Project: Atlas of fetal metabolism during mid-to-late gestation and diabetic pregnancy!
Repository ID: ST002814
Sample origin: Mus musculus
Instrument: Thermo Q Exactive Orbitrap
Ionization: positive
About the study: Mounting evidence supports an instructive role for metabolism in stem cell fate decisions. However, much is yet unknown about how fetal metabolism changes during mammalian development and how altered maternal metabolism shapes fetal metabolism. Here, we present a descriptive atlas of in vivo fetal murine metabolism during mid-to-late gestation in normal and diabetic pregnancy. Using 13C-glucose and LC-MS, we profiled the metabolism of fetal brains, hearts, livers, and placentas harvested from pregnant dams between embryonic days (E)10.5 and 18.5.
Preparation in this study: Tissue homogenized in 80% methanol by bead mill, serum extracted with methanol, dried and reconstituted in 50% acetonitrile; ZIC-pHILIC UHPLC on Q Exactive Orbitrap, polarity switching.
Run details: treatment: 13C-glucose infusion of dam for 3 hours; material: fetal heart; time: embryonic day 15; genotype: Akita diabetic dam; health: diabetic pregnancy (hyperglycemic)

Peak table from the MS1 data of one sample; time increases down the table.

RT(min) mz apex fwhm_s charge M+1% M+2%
9.80 319.1132 7.3e4 16 - - -
9.80 538.0831 6.7e4 20 - - -
9.80 427.0949 6.3e4 16 - - -
9.80 333.0591 3.8e4 80 - - -
9.80 710.0779 3.4e4 40 - - -
9.80 386.0468 1.8e4 16 - - -
9.80 297.0384 8.1e3 50 - - -
9.80 354.2846 7.4e3 74 - - -
9.86 177.0506 2.1e5 19 1 23 8
9.86 100.1125 6.0e4 36 - - -
9.86 621.3187 3.2e4 33 - - -
9.86 199.0326 2.6e4 20 - - -
9.86 621.1936 2.5e4 44 - - -
9.86 212.1116 2.3e4 76 - - -
9.86 280.1138 1.7e4 13 - - -
9.86 222.1083 1.7e4 13 - - -
9.86 372.5446 1.6e4 16 2 59 -
9.86 134.1176 1.5e4 23 - - -
9.86 306.0934 1.4e4 90 - - -
9.86 214.9710 1.4e4 64 - - -
9.86 183.0401 1.1e4 13 - - -
9.86 741.0704 1.1e4 33 - - -
9.86 152.0565 8.4e3 13 - - -
9.86 149.1173 6.0e3 44 - - -
9.91 243.0263 1.9e5 23 1 13 6
9.91 744.0821 9.9e4 23 1 26 -
9.91 284.0834 7.9e4 20 - - -
9.91 768.0321 7.8e4 20 1 23 12
9.91 207.0055 4.1e4 20 - - -
9.91 790.0138 3.8e4 20 - - -
9.91 472.1247 3.3e4 16 - - -
9.91 264.0470 3.0e4 23 - - -
9.91 364.0999 2.9e4 20 - - -
9.91 212.0103 2.8e4 19 - - -
9.91 231.0365 2.5e4 30 - - -
9.91 551.9530 2.4e4 33 - - -
9.91 709.7914 2.2e4 26 - - -
9.91 249.0463 2.1e4 16 - - -
9.91 203.1835 1.8e4 171 - - -
9.91 402.0559 1.5e4 16 - - -
9.91 98.9847 1.4e4 20 - - -
9.91 750.0692 1.3e4 20 - - -
9.91 431.1424 1.2e4 13 - - -
9.91 246.0366 1.2e4 20 - - -
9.91 221.1490 1.1e4 20 - - -
9.91 709.6479 9.5e3 54 - - -
9.91 99.0557 7.2e3 178 - - -
9.97 521.0663 6.7e4 16 1 30 -
9.97 290.1455 6.3e4 20 - - -
9.97 375.1143 5.3e4 20 - - -
9.97 281.0733 4.4e4 20 - - -
9.97 267.0568 4.3e4 23 - - -
9.97 543.0482 3.9e4 13 - - -
9.97 289.0387 3.9e4 20 - - -
9.97 127.0391 3.6e4 20 - - -
9.97 305.0006 3.5e4 23 - - -
9.97 298.9926 3.3e4 20 - - -
9.97 262.1391 3.1e4 17 - - -
9.97 503.1033 2.6e4 17 - - -
9.97 286.0287 1.9e4 20 - - -
9.97 339.0139 1.7e4 17 - - -
9.97 360.9958 1.7e4 17 - - -
9.97 228.0260 1.5e4 20 - - -
9.97 710.3648 1.5e4 33 - - -
9.97 145.0971 1.4e4 84 - - -
9.97 525.0847 1.3e4 13 - - -
9.97 204.1475 1.1e4 20 - - -
9.97 340.0097 1.1e4 20 - - -
9.97 206.0553 6.7e3 23 - - -
10.02 277.1027 4.7e4 20 - - -
10.02 304.1611 4.5e4 20 - - -
10.02 212.1768 4.5e4 30 - - -
10.02 276.1552 4.4e4 20 - - -
10.02 408.1609 3.8e4 17 - - -
10.02 350.1553 3.5e4 17 - - -
10.02 709.9346 3.2e4 50 - - -
10.02 402.9774 3.1e4 23 - - -
10.02 494.1064 2.8e4 23 - - -
10.02 301.1520 2.7e4 27 - - -
10.02 710.2211 2.6e4 33 - - -
10.02 212.0754 2.1e4 30 - - -
10.02 351.0683 1.8e4 30 - - -
10.02 236.9948 1.1e4 50 - - -
10.02 454.1614 7.9e3 21 - - -
10.08 327.0795 8.4e4 20 - - -
10.08 265.0558 6.3e4 30 - - -
10.08 343.0535 2.4e4 17 - - -
10.08 621.6950 1.3e4 33 - - -
10.08 538.1674 1.1e4 17 - - -
10.08 195.9685 6.9e3 17 - - -
10.14 187.0003 6.9e4 24 - - -
10.14 404.0251 3.2e4 24 - - -
10.14 204.0270 3.0e4 24 - - -
10.14 260.0104 2.0e4 64 - - -
10.14 297.9163 1.6e4 27 - - -
10.14 103.0870 9.6e3 34 - - -
10.14 190.0102 9.6e3 14 - - -
10.14 426.0068 8.5e3 14 - - -
10.14 380.8576 7.3e3 14 - - -
10.20 291.0821 1.7e5 21 1 12 -
10.20 142.9481 1.5e5 30 - - -
10.20 218.9841 5.8e4 77 - - -
10.20 203.0066 3.6e4 40 - - -
10.20 164.9300 3.5e4 24 - - -
10.20 217.9500 3.4e4 30 - - -
10.20 208.9824 2.9e4 24 - - -
10.20 290.0980 2.9e4 24 - - -
10.20 262.9068 2.6e4 24 - - -
10.20 220.9251 2.5e4 27 - - -
10.20 336.1396 2.1e4 21 - - -
10.20 158.9220 2.0e4 67 - - -
10.20 128.9536 1.7e4 21 - - -
10.20 308.1083 1.6e4 18 - - -
10.20 214.0111 1.6e4 14 - - -
10.20 354.0355 1.5e4 21 - - -
10.20 300.8914 1.4e4 47 - - -
10.20 239.9321 1.3e4 17 - - -
10.20 300.0380 1.3e4 17 - - -
10.20 201.9728 1.1e4 21 - - -
10.20 410.0309 1.1e4 111 - - -
10.20 177.9575 9.8e3 64 - - -
10.20 242.9992 8.8e3 17 - - -
10.20 162.9290 8.5e3 14 - - -
10.20 180.9040 8.5e3 14 - - -
10.20 223.9542 8.4e3 14 - - -
10.20 256.0587 7.7e3 14 - - -
10.20 297.9612 7.2e3 17 - - -
10.25 313.0639 8.9e4 21 1 11 -
10.25 192.0503 6.5e4 21 - - -
10.25 329.0377 2.5e4 17 - - -
10.25 394.1454 1.9e4 21 - - -
10.25 122.0065 7.9e3 14 - - -
10.31 340.0805 7.9e4 17 - - -
10.31 746.0973 1.6e4 17 - - -
10.31 524.1519 1.3e4 14 - - -
10.31 164.0918 8.0e3 121 - - -
10.31 139.1230 7.4e3 57 - - -
10.37 309.1653 2.2e5 24 1 15 -
10.37 315.1581 1.4e5 67 1 13 -
10.37 238.0377 6.3e4 17 - - -
10.37 212.0515 3.5e4 13 - - -
10.37 399.1443 2.6e4 30 - - -
10.37 372.0452 2.1e4 13 - - -
10.37 141.1134 1.6e4 685 - - -
10.37 333.1685 1.6e4 74 - - -
10.37 254.1610 1.5e4 37 - - -
10.37 367.1456 1.4e4 24 - - -
10.37 186.1237 1.3e4 150 - - -
10.37 754.1774 1.3e4 13 - - -
10.37 321.1289 1.2e4 24 - - -
10.37 134.0811 1.0e4 253 - - -
10.37 209.0690 1.0e4 17 - - -
10.37 206.1025 9.9e3 128 - - -
10.37 213.1327 8.9e3 73 - - -
10.37 189.1231 8.7e3 79 - - -
10.37 200.1644 8.6e3 338 - - -
10.37 156.9485 8.6e3 23 - - -
10.37 216.1232 6.2e3 111 - - -
10.43 250.0508 1.5e5 27 1 8 9
10.43 651.1095 1.2e5 17 1 25 18
10.43 212.0624 1.2e5 30 1 9 -
10.43 657.1235 8.9e4 23 1 24 -
10.43 212.1055 7.7e4 41 - - -
10.43 256.1653 6.8e4 462 - - -
10.43 382.2003 5.8e4 23 1 21 -
10.43 824.2468 5.7e4 17 1 46 -
10.43 70.5707 5.6e4 13 - - -
10.43 355.0186 5.0e4 20 - - -
10.43 749.0807 5.0e4 27 1 37 17
10.43 590.0889 4.7e4 20 1 18 -
10.43 146.1652 4.1e4 24 - - -
10.43 240.1422 3.9e4 397 - - -
10.43 632.1326 3.9e4 17 2 64 -
10.43 164.1282 3.5e4 27 - - -
10.43 147.1128 3.4e4 20 - - -
10.43 643.1238 2.9e4 17 - - -
10.43 326.0566 2.3e4 20 - - -
10.43 673.0902 2.1e4 20 - - -
10.43 153.2880 2.1e4 17 - - -
10.43 484.1167 1.8e4 13 - - -
10.43 188.1155 1.8e4 13 - - -
10.43 846.2277 1.7e4 17 - - -
10.43 375.2236 1.7e4 13 - - -
10.43 362.0694 1.7e4 17 - - -
10.43 320.1087 1.6e4 13 - - -
10.43 193.1335 1.6e4 161 - - -
10.43 278.2113 1.5e4 171 - - -
10.43 679.1033 1.3e4 13 - - -
10.43 196.1178 1.3e4 345 - - -
10.43 128.1071 1.1e4 437 - - -
10.43 339.1396 1.0e4 20 - - -
10.43 415.2109 1.0e4 128 - - -
10.43 224.1282 1.0e4 105 - - -
10.43 253.1798 9.5e3 219 - - -
10.43 611.1440 8.7e3 13 - - -
10.43 299.2581 8.5e3 30 - - -
10.43 370.2333 7.2e3 111 - - -
10.43 225.1232 7.1e3 76 - - -
10.43 315.1492 6.4e3 27 - - -
10.48 308.0813 1.3e5 17 2 21 -
